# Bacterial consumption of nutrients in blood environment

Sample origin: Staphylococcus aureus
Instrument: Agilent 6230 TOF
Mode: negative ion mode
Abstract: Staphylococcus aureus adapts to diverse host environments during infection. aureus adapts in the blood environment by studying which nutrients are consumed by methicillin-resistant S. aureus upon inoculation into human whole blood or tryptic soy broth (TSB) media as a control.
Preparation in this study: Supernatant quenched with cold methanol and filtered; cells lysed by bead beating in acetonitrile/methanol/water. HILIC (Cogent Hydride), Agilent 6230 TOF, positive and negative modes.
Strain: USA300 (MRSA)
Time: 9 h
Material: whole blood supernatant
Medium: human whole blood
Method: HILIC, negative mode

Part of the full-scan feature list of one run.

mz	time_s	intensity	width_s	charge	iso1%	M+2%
707.306	133	1.9e4	9	1	41	-
507.185	133	1.6e4	8	-	-	-
509.085	133	8.5e3	14	-	-	-
220.957	133	6.3e3	12	-	-	-
1018.975	133	6.1e3	12	-	-	-
690.219	134	7.7e3	8	-	-	-
616.055	134	7.6e3	5	-	-	-
601.215	134	6.8e3	15	-	-	-
243.022	134	5.9e3	8	-	-	-
636.953	135	1.6e4	10	-	-	-
535.211	135	1.6e4	7	-	-	-
503.163	135	1.2e4	13	-	-	-
494.251	135	1.0e4	10	-	-	-
734.929	135	9.6e3	9	-	-	-
690.213	135	8.3e3	8	-	-	-
414.090	135	8.1e3	14	-	-	-
323.035	135	7.9e3	6	-	-	-
538.976	135	7.3e3	8	-	-	-
717.248	135	7.1e3	6	-	-	-
421.020	135	6.3e3	10	-	-	-
321.041	136	2.9e4	9	-	-	-
419.018	136	2.9e4	10	-	-	-
592.235	136	2.0e4	10	-	-	-
516.995	136	1.7e4	9	-	-	-
494.178	136	1.2e4	10	-	-	-
187.011	136	1.1e4	10	-	-	-
799.530	136	6.5e3	13	-	-	-
642.009	136	6.3e3	6	-	-	-
461.191	136	6.1e3	10	-	-	-
544.034	137	1.5e4	7	-	-	-
126.002	137	1.2e4	10	-	-	-
1037.992	137	1.0e4	10	-	-	-
593.230	137	7.5e3	10	-	-	-
651.846	137	6.6e3	6	-	-	-
678.886	137	6.3e3	6	-	-	-
542.952	138	1.6e4	9	-	-	-
591.147	138	1.5e4	12	-	-	-
223.983	138	1.4e4	11	-	-	-
472.013	138	1.4e4	5	-	-	-
436.181	138	1.1e4	12	-	-	-
446.974	138	1.0e4	7	-	-	-
640.929	138	1.0e4	6	-	-	-
450.196	138	8.9e3	11	-	-	-
466.958	138	8.1e3	6	-	-	-
569.991	138	7.0e3	5	-	-	-
225.015	138	6.1e3	6	-	-	-
439.919	139	2.8e4	11	-	-	-
347.000	139	2.0e4	6	-	-	-
667.966	139	2.0e4	7	-	-	-
222.980	139	1.9e4	6	-	-	-
564.933	139	1.6e4	8	-	-	-
254.985	139	1.6e4	8	-	-	-
760.887	139	1.4e4	10	-	-	-
243.966	139	1.3e4	9	-	-	-
520.200	139	1.0e4	17	-	-	-
79.957	139	7.9e3	11	-	-	-
559.877	139	7.9e3	11	-	-	-
787.925	139	7.8e3	6	-	-	-
885.903	139	6.8e3	5	-	-	-
782.866	139	6.6e3	7	-	-	-
664.910	139	6.1e3	6	-	-	-
858.866	139	6.0e3	7	-	-	-
341.942	140	1.9e4	12	-	-	-
340.053	140	1.6e4	10	-	-	-
684.878	140	7.9e3	8	-	-	-
157.006	140	6.9e3	18	-	-	-
628.290	140	6.8e3	11	-	-	-
254.034	140	6.8e3	18	-	-	-
598.276	140	6.6e3	21	-	-	-
880.847	140	6.5e3	7	-	-	-
857.513	140	6.1e3	47	-	-	-
555.246	140	6.0e3	17	-	-	-
635.872	141	3.2e4	14	-	-	-
537.068	141	1.5e4	36	-	-	-
554.251	141	1.2e4	17	-	-	-
733.849	141	7.9e3	15	-	-	-
602.213	141	6.3e3	14	-	-	-
657.855	142	1.6e4	13	-	-	-
438.032	142	1.5e4	13	-	-	-
667.322	142	9.0e3	6	-	-	-
352.961	142	8.5e3	9	-	-	-
553.870	142	7.4e3	11	-	-	-
447.199	142	7.4e3	16	-	-	-
551.263	142	6.8e3	7	-	-	-
567.189	142	6.1e3	9	-	-	-
483.118	143	2.5e4	9	-	-	-
755.831	143	1.5e4	14	-	-	-
453.140	143	8.8e3	10	-	-	-
649.260	143	8.0e3	10	-	-	-
853.811	143	7.7e3	11	-	-	-
181.032	143	7.6e3	8	-	-	-
697.305	143	6.6e3	10	-	-	-
464.312	143	6.5e3	7	-	-	-
461.211	143	6.5e3	4	-	-	-
400.075	143	6.4e3	8	-	-	-
673.837	143	6.2e3	10	-	-	-
584.161	143	6.1e3	12	-	-	-
562.288	144	1.1e4	12	-	-	-
421.137	144	7.6e3	7	-	-	-
509.073	144	5.9e3	7	-	-	-
